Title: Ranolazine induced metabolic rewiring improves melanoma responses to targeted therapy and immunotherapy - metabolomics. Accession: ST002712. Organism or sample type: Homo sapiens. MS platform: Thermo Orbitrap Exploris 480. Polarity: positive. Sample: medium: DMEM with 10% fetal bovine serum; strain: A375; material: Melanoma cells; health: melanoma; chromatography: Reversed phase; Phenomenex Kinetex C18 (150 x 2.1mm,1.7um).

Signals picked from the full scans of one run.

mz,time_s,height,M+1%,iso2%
178.086,26,4.4e4,-,-
97.991,26,4.6e4,-,-
161.096,26,4.5e4,-,-
99.081,26,6.4e4,-,-
164.084,26,5.9e4,-,-
100.039,27,5.5e4,-,-
243.159,27,4.2e4,-,-
251.201,27,4.2e4,-,-
171.102,27,5.4e4,-,-
88.023,28,5.2e4,-,-
83.086,28,7.7e4,-,-
267.232,28,5.0e4,-,-
610.184,28,4.8e4,-,-
201.149,28,4.3e4,-,-
227.408,29,8.8e4,-,-
110.522,29,7.7e4,-,-
97.534,29,7.4e4,-,-
186.993,29,1.0e5,-,-
81.070,29,5.8e4,-,-
99.531,29,2.3e5,-,-
185.154,29,5.7e4,-,-
208.131,30,4.7e4,-,-
99.034,30,5.2e4,-,-
87.044,31,5.9e4,-,-
111.039,32,5.8e4,-,-
93.034,32,7.8e4,-,-
136.076,32,4.1e4,-,-
110.522,32,6.8e4,-,-
173.079,32,4.9e4,-,-
301.474,33,5.1e4,-,-
199.997,33,4.2e4,-,-
143.997,33,9.0e4,-,-
171.101,33,5.6e4,-,-
99.014,34,1.6e5,-,-
166.084,34,5.9e4,-,-
151.096,34,4.9e4,-,-
198.001,34,8.4e4,-,-
110.522,34,6.8e4,-,-
120.024,34,1.9e5,-,-
207.985,34,1.3e5,-,-
90.008,34,1.3e5,-,-
148.019,34,1.3e5,-,-
172.018,34,6.0e4,-,-
130.008,34,4.0e5,-,-
129.019,34,9.1e4,-,-
199.029,34,6.7e4,-,-
102.013,34,5.8e4,-,-
106.992,34,5.7e4,-,-
179.990,34,5.0e4,-,-
163.018,34,4.7e4,-,-
215.993,35,1.4e5,-,-
91.006,35,6.9e4,-,-
254.131,35,4.2e4,-,-
98.035,35,4.1e4,-,-
97.053,35,3.1e5,-,-
149.953,35,7.3e4,-,-
190.979,35,6.7e4,-,-
94.547,35,7.6e5,-,-
82.014,35,6.2e5,9,16
97.552,35,3.8e5,-,-
233.618,35,3.2e5,24,-
91.045,35,3.0e5,-,-
71.529,35,2.5e5,-,-
124.041,35,2.2e5,-,-
103.552,35,2.1e5,-,-
168.051,35,1.6e5,-,-
95.546,35,1.2e5,-,-
75.032,35,1.2e5,-,-
92.040,35,1.1e5,-,-
103.050,35,1.1e5,-,-
100.011,35,9.6e4,-,-
255.939,35,9.2e4,-,-
244.947,35,9.2e4,-,-
170.041,35,8.2e4,-,-
90.544,35,7.3e4,-,-
143.107,35,7.2e4,-,-
403.250,35,6.3e4,-,-
221.618,35,6.3e4,-,-
118.050,35,5.9e4,-,-
69.032,35,5.7e4,-,-
141.007,35,5.3e4,-,-
218.984,35,5.2e4,-,-
134.081,35,5.1e4,-,-
134.045,35,4.8e4,-,-
203.007,35,4.5e4,-,-
242.000,36,7.5e5,-,-
89.545,36,6.9e5,-,-
265.016,36,6.3e5,23,32
91.542,36,4.2e5,-,-
100.025,36,4.1e5,12,-
169.046,36,3.4e5,-,-
72.028,36,3.2e5,-,-
129.020,36,3.2e5,-,-
111.010,36,3.1e5,-,-
243.000,36,2.4e5,-,-
250.961,36,2.3e5,-,-
103.053,36,2.2e5,-,-
242.623,36,2.1e5,-,-
243.997,36,2.1e5,-,-
156.051,36,1.9e5,-,-
82.039,36,1.7e5,-,-
225.987,36,9.7e4,-,-
71.531,36,9.2e4,-,-
224.990,36,9.1e4,-,-
195.025,36,8.8e4,-,-
227.944,36,8.6e4,-,-
164.067,36,8.1e4,-,-
109.561,36,7.5e4,-,-
471.208,36,6.8e4,-,-
300.061,36,6.3e4,-,-
103.561,36,6.3e4,-,-
185.983,36,6.0e4,-,-
165.051,36,5.7e4,-,-
142.035,36,5.6e4,-,-
92.043,36,5.4e4,-,-
171.043,36,5.3e4,-,-
90.047,36,4.2e4,-,-
209.934,36,4.2e4,-,-
368.156,36,4.1e4,-,-
224.121,36,4.1e4,-,-
84.038,36,3.6e5,-,-
85.045,36,2.4e5,-,-
141.051,36,2.0e5,-,-
146.030,36,1.6e5,-,-
103.054,36,1.4e5,-,-
90.045,36,8.9e4,-,-
78.037,36,7.9e4,-,-
127.075,36,7.3e4,-,-
111.519,36,7.1e4,-,-
156.014,36,6.3e4,-,-
86.097,36,5.9e4,-,-
117.066,36,5.7e4,-,-
192.976,36,4.4e4,-,-
227.164,36,4.1e4,-,-
147.113,36,7.0e5,-,-
318.937,36,3.9e5,-,-
386.925,36,3.0e5,-,-
454.912,36,2.3e5,-,-
140.068,37,3.3e5,-,-
522.900,37,1.7e5,-,-
590.887,37,1.7e5,-,-
304.894,37,1.5e5,-,-
177.996,37,1.4e5,-,-
236.907,37,7.7e4,-,-
156.077,37,4.9e5,-,-
733.847,37,2.6e5,-,-
963.816,37,1.8e5,-,-
156.042,37,1.5e5,-,-
862.336,37,1.5e5,-,-
288.918,37,1.1e5,-,-
259.064,37,7.7e4,-,-
221.162,37,6.7e4,-,-
748.856,37,7.6e5,24,15
816.844,37,6.2e5,32,15
657.873,37,5.5e5,35,-
884.831,37,4.5e5,34,19
623.879,37,3.8e5,40,-
952.819,37,3.1e5,-,-
699.853,37,2.6e5,-,-
937.809,37,2.1e5,-,-
828.343,37,2.0e5,97,-
869.821,37,2.0e5,-,-
191.077,37,1.9e5,-,-
930.323,37,1.3e5,93,-
424.893,37,1.3e5,-,-
696.844,37,1.2e5,-,-
209.078,37,1.2e5,-,-
139.048,37,1.2e5,-,-
220.934,37,1.2e5,-,-
764.831,37,9.3e4,-,-
492.881,37,9.1e4,-,-
229.141,37,6.2e4,-,-
725.860,37,6.2e5,33,-
85.651,37,6.1e5,-,-
601.384,37,6.1e5,47,-
827.841,37,6.0e5,33,-
793.847,37,5.9e5,-,-
759.854,37,5.3e5,56,-
691.866,37,5.3e5,43,-
106.951,37,5.1e5,-,-
861.835,37,4.3e5,-,-
208.131,37,3.1e5,-,-
929.822,37,2.9e5,43,-
726.361,37,2.4e5,86,-
135.003,37,2.3e5,-,-
801.834,37,2.2e5,67,-
665.860,37,2.1e5,-,-
589.885,37,2.0e5,-,-
896.330,37,1.9e5,65,-
193.131,37,1.8e5,-,-
658.374,37,1.6e5,117,-
293.209,37,1.6e5,-,-
185.115,37,1.6e5,-,-
560.869,37,1.3e5,-,-
768.342,37,1.2e5,103,-
775.828,37,1.1e5,-,-
900.806,37,1.1e5,-,-
836.330,37,1.1e5,-,-
628.857,37,1.1e5,-,-
336.016,37,1.0e5,-,-
